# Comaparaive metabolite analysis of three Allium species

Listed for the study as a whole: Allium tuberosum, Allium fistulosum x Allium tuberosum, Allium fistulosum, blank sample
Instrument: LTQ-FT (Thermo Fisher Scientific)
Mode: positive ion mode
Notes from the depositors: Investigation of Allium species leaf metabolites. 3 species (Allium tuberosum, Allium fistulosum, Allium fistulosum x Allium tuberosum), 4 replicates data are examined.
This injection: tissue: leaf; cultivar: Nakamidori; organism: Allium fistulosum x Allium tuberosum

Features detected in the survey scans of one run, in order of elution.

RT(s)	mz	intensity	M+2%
2979	712.539	2.1e4	-
2979	770.572	1.6e4	-
2981	378.029	4.3e4	-
2981	308.001	4.2e4	-
2981	756.513	2.0e4	-
2982	1225.703	4.1e4	-
2984	611.170	1.0e5	-
2984	583.417	9.1e4	-
2984	371.102	2.8e4	-
2984	686.189	2.5e4	-
2984	701.400	2.4e4	-
2984	1101.667	1.8e4	-
2985	235.183	9.2e4	-
2985	463.126	6.4e4	-
2985	669.175	2.9e4	-
2985	380.028	2.8e4	-
2985	613.485	1.9e4	-
2987	610.296	3.4e4	-
2990	1123.720	2.6e4	-
2990	382.030	2.5e4	-
2990	403.233	2.0e4	-
2991	469.355	5.3e4	-
2991	381.036	5.0e4	-
2993	463.126	5.7e4	-
2994	371.102	2.5e4	-
2994	1094.863	1.8e4	-
2994	779.233	1.7e4	-
2994	644.497	1.7e4	-
2996	593.160	5.1e4	-
2996	810.437	2.5e4	-
2996	611.159	2.0e4	-
2996	376.048	2.0e4	-
2997	811.405	2.6e4	-
2997	519.132	1.8e4	-
3000	668.178	4.2e4	-
3000	628.185	2.6e4	-
3000	1132.745	2.3e4	-
3000	1068.845	2.0e4	-
3000	581.401	1.8e4	-
3000	818.417	1.7e4	-
3002	680.489	4.3e4	-
3002	308.001	4.2e4	-
3002	938.290	1.7e4	-
3003	520.139	4.0e4	-
3003	758.547	2.0e4	-
3003	600.470	1.7e4	-
3005	376.045	6.1e4	-
3005	687.186	2.1e4	-
3008	615.407	7.2e4	-
3008	463.126	6.5e4	-
3008	742.199	2.9e4	-
3008	961.671	2.2e4	-
3008	633.418	2.0e4	-
3008	1124.727	1.9e4	-
3009	379.039	1.2e5	-
3009	826.526	8.1e4	-
3009	685.190	4.7e4	-
3009	619.532	4.6e4	-
3009	371.102	2.7e4	-
3009	615.395	1.8e4	-
3009	1095.866	1.8e4	-
3010	638.441	4.2e4	-
3010	537.159	2.5e4	-
3012	463.138	3.9e4	-
3013	705.213	2.1e4	-
3015	784.480	4.5e4	-
3015	628.212	2.3e4	-
3015	620.536	2.1e4	-
3015	376.028	1.7e4	-
3016	308.001	4.0e4	-
3016	782.527	1.8e4	-
3018	619.438	1.0e5	-
3018	371.102	3.0e4	-
3018	556.444	2.7e4	-
3018	618.432	2.3e4	-
3018	619.428	1.8e4	-
3019	812.424	1.6e4	-
3021	378.029	4.6e4	-
3021	943.641	2.4e4	-
3021	464.125	2.0e4	-
3021	608.271	1.6e4	-
3021	612.292	1.5e4	-
3022	610.296	3.6e4	-
3022	1111.131	2.9e4	-
3022	601.437	2.1e4	-
3022	602.420	1.8e4	-
3024	781.586	2.8e4	-
3025	1209.709	1.8e4	-
3027	1358.997	2.1e4	-
3027	609.314	1.6e4	-
3028	601.416	3.9e4	-
3028	960.668	3.8e4	-
3030	308.001	4.8e4	-
3030	512.417	2.6e4	-
3030	676.458	2.2e4	-
3030	1225.705	1.7e4	-
3030	563.469	1.6e4	-
3031	537.160	2.4e4	-
3031	816.218	1.9e4	-
3033	628.185	2.6e4	-
3034	309.998	4.5e4	-
3034	463.140	2.8e4	-
3036	583.417	3.7e4	-
3036	759.593	2.4e4	-
3037	687.186	1.8e4	-
3039	519.140	9.8e4	-
3039	371.102	3.1e4	-
3040	758.589	6.8e4	-
3040	1139.729	1.6e4	-
3042	468.391	2.1e4	-
3042	1132.747	1.7e4	-
3043	759.559	4.4e4	-
3043	758.603	2.8e4	-
3043	783.560	2.6e4	-
3043	810.605	1.9e4	-
3043	1366.906	1.6e4	-
3043	482.406	1.6e4	-
3045	1368.860	6.1e4	-
3045	1070.862	3.7e4	-
3045	1366.791	3.1e4	-
3046	308.001	4.3e4	-
3049	761.583	2.2e4	-
3049	438.380	1.7e4	-
3051	610.296	3.3e4	-
3051	537.160	2.4e4	-
3051	541.283	1.8e4	-
3051	816.217	1.6e4	-
3052	1142.666	2.7e4	-
3052	1133.752	1.7e4	-
3052	614.486	1.7e4	-
3055	667.179	9.2e4	-
3055	759.593	2.9e4	-
3055	756.529	1.9e4	-
3057	311.995	2.1e4	-
3057	779.233	1.9e4	-
3057	810.887	1.7e4	-
3058	1139.621	5.3e4	-
3058	810.939	2.0e4	-
3058	758.506	1.6e4	-
3060	236.184	1.2e5	-
3060	280.264	4.2e4	-
3063	1071.865	2.5e4	-
3063	938.291	1.8e4	-
3063	576.106	1.6e4	-
3064	583.417	4.6e4	-
3064	382.030	3.0e4	-
3064	628.185	2.5e4	-
3064	962.615	2.5e4	-
3064	529.391	2.4e4	-
3064	594.159	2.0e4	-
3064	1086.330	1.7e4	-
3064	691.458	1.7e4	-
3066	747.412	3.7e4	-
3066	1165.147	3.6e4	-
3066	1467.027	3.2e4	-
3066	1086.486	2.0e4	-
3066	374.204	1.9e4	-
3067	377.042	8.2e4	-
3067	673.434	6.6e4	-
3067	1317.736	5.9e4	31
3067	731.437	4.9e4	-
3067	1084.490	2.7e4	-
3067	691.430	2.7e4	-
3067	740.498	2.5e4	-
3067	728.428	1.8e4	-
3067	519.132	1.7e4	-
3067	752.988	1.7e4	-
3069	630.194	7.2e4	-
3069	732.566	3.3e4	-
3069	726.466	2.0e4	-
3070	1164.646	2.8e4	-
3072	600.415	2.6e4	-
3072	630.204	1.7e4	-
3075	601.428	7.0e4	-
3075	616.410	2.0e4	-
3075	635.434	2.0e4	-
3077	618.424	4.7e4	-
3077	721.456	3.2e4	-
3077	811.406	3.0e4	-
3078	308.001	4.8e4	-
3078	526.433	1.7e4	-
3078	890.239	1.5e4	-
3080	1139.697	3.2e4	-
3080	380.038	2.2e4	-
3082	378.029	4.9e4	-
3082	756.574	2.4e4	-
3082	738.483	1.8e4	-
3083	1141.666	7.3e4	-
3083	470.359	2.2e4	-
3085	658.512	1.8e4	-
3085	519.132	1.5e4	-
3086	381.036	4.8e4	-
3086	589.485	2.2e4	-
3088	608.271	1.7e4	-
3089	693.235	8.9e4	-
3089	655.279	7.7e4	-
3089	555.177	7.6e4	-
3089	677.261	6.7e4	-
3089	1263.559	3.7e4	-
3092	520.140	2.7e4	-
3092	810.373	2.0e4	-
3094	379.039	1.2e5	-
3094	378.029	4.3e4	-
3094	951.573	2.0e4	-
3094	541.283	1.9e4	-
3095	1189.708	2.4e4	-
3095	629.208	1.7e4	-
3095	641.574	1.7e4	-
3097	623.290	1.8e4	-
3099	614.487	2.2e4	-
3102	741.199	5.1e4	-
3102	940.289	1.7e4	-
3103	811.924	4.9e4	-
3103	815.218	2.7e4	-
3105	379.040	1.2e5	-
3105	381.036	4.1e4	-
3105	554.169	3.7e4	-
3105	1124.726	2.2e4	-
3105	526.433	1.9e4	-
3108	925.277	3.0e4	-
3108	810.941	2.1e4	-
3108	1189.206	1.6e4	-
3109	686.190	1.9e4	-
3109	576.107	1.6e4	-
3111	378.029	4.8e4	-
3113	556.175	5.9e4	-
3113	378.040	5.8e4	-
3113	308.001	4.7e4	-
3113	607.267	3.2e4	-
3114	371.102	3.4e4	-
3114	758.546	3.3e4	-
3114	810.438	2.5e4	-
3114	610.307	2.0e4	-
3114	799.164	1.9e4	-
3114	311.995	1.9e4	-
3116	381.037	4.7e4	-
3116	702.231	1.6e4	-
3117	733.570	4.2e4	-
3117	811.405	2.0e4	-
3117	570.460	1.9e4	-
3117	779.233	1.6e4	-
3119	1253.541	2.6e4	-
3119	380.038	2.0e4	-
3122	732.566	8.7e4	-
3122	553.264	2.3e4	-
3124	379.039	1.2e5	-
3124	309.998	4.5e4	-
3124	519.132	1.7e4	-
3125	998.296	2.8e4	-
3127	776.237	1.0e5	-
3127	960.601	7.4e4	-
3127	926.274	2.5e4	-
3127	352.322	1.9e4	-
3128	704.213	5.8e4	-
3128	628.186	3.1e4	-
3130	1019.225	2.6e4	-
3132	381.036	4.4e4	-
3132	723.146	3.6e4	-
3132	1169.266	1.9e4	-
3133	1124.651	6.4e4	-
3133	777.237	5.6e4	-
3133	946.207	3.4e4	-
3133	865.272	3.3e4	-
3133	1012.312	2.7e4	-
3133	723.382	2.4e4	-
3133	631.193	2.2e4	-
3133	1147.077	1.9e4	-
3135	739.356	4.0e4	-
3135	575.108	3.8e4	-
3135	555.185	2.3e4	-
3135	1000.294	1.9e4	-
3135	557.174	1.6e4	-
3137	401.285	6.3e4	-
3137	850.257	6.1e4	46
3137	871.186	4.7e4	60
3137	309.998	4.4e4	-
3137	617.423	4.2e4	-
3137	718.229	3.4e4	-
3137	938.292	3.3e4	-
3137	419.296	3.2e4	-
3137	1096.244	2.8e4	-
3137	630.204	1.8e4	-
3137	1167.266	1.6e4	-
3139	379.039	1.1e5	-
3139	790.252	5.7e4	38
3139	378.029	4.9e4	-
3139	945.206	4.0e4	-
3139	778.233	3.8e4	-
3139	813.376	3.2e4	-
3139	947.203	2.7e4	-
3139	1074.315	2.2e4	-
3139	866.269	2.2e4	-
3139	1077.272	1.9e4	-
3139	521.138	1.9e4	-
3139	1123.756	1.7e4	-
3140	1020.226	2.1e4	76
3140	797.403	1.6e4	-
3140	1037.278	1.5e4	-
3142	824.557	2.4e4	-
3144	1093.245	4.8e4	78
3144	649.127	3.2e4	-
3144	1126.696	3.2e4	-
3144	829.513	3.0e4	-
3144	380.029	2.9e4	-
3144	1089.330	1.8e4	-
3144	702.230	1.8e4	-
3144	687.186	1.8e4	-
3144	623.503	1.6e4	-
3145	1123.648	1.0e5	-
3145	797.167	4.9e4	47
3145	308.001	4.5e4	-
3145	811.406	2.1e4	-
3145	1075.314	1.9e4	-
3145	776.219	1.8e4	-
3145	537.160	1.6e4	-
3147	716.233	8.8e4	-
3147	309.998	4.3e4	-
3147	1013.313	2.3e4	-
3147	940.290	1.9e4	-
3147	700.539	1.9e4	-
3149	236.184	1.2e5	-
3149	864.273	4.5e4	-
3149	1087.333	3.2e4	-
3149	1072.315	3.0e4	-
3149	705.213	2.3e4	-
3151	1125.654	2.5e4	-
3152	378.029	3.9e4	-
3152	816.989	2.8e4	-
3152	818.987	1.9e4	-
3154	469.355	6.9e4	-
3154	961.592	4.3e4	-
3154	309.998	3.7e4	-
3154	1073.316	2.9e4	-
3154	939.293	2.6e4	-
3154	999.296	2.4e4	-
3154	628.209	2.2e4	-
3154	1279.726	1.9e4	-
3156	814.992	3.2e4	-
3158	956.637	1.1e5	18
3158	554.168	2.6e4	-
3158	999.565	1.8e4	-
3159	489.281	5.4e4	-
3159	958.584	4.4e4	-
3159	778.559	3.5e4	-
3159	1086.332	3.2e4	-
3159	702.202	2.8e4	-
3159	1280.728	2.6e4	-
3159	1119.736	2.0e4	-
3159	977.567	2.0e4	-
3159	311.995	1.6e4	-
3161	939.611	4.6e4	-
3161	970.652	3.2e4	-
3161	601.428	3.0e4	-
3161	619.439	2.9e4	-
3161	1133.751	2.4e4	-
3161	615.490	1.9e4	-
3162	391.285	2.0e4	-
3162	617.412	1.8e4	-
3164	1280.226	3.5e4	-
3166	777.556	7.9e4	-
3166	997.578	3.5e4	-
3166	1215.528	2.4e4	64
3166	1009.666	2.4e4	-
3166	628.186	1.9e4	-
3167	376.044	5.1e4	-
3167	489.783	3.4e4	-
3167	1132.747	2.7e4	-
3167	615.408	1.5e4	-
3169	665.349	2.0e4	-
3175	655.280	4.4e4	-
3175	607.344	2.4e4	-
3176	608.329	6.2e4	-
3176	608.230	4.4e4	-
3176	608.237	3.1e4	-
3180	608.255	1.1e5	-
3180	607.252	9.4e4	-
3180	608.219	2.3e4	-
3182	1213.667	6.4e4	37
3182	1386.869	4.5e4	-
3186	607.252	9.2e4	-
3188	1385.865	4.5e4	-
3188	779.572	3.2e4	-
3188	645.252	2.2e4	-
3188	608.349	2.1e4	-
3190	1123.724	3.0e4	-
3190	607.232	2.0e4	-
3192	235.179	6.9e4	-
3192	629.277	4.1e4	-
3192	617.517	3.9e4	-
3193	801.555	2.0e4	-
3193	1216.529	1.9e4	-
3196	810.615	2.8e4	-
3196	584.430	1.7e4	-
3198	600.425	8.4e4	-
3198	796.599	7.7e4	-
3198	309.998	2.9e4	-
3198	702.201	1.9e4	-
3199	435.291	2.5e4	-
3200	565.406	6.2e4	-
3200	583.407	4.3e4	-
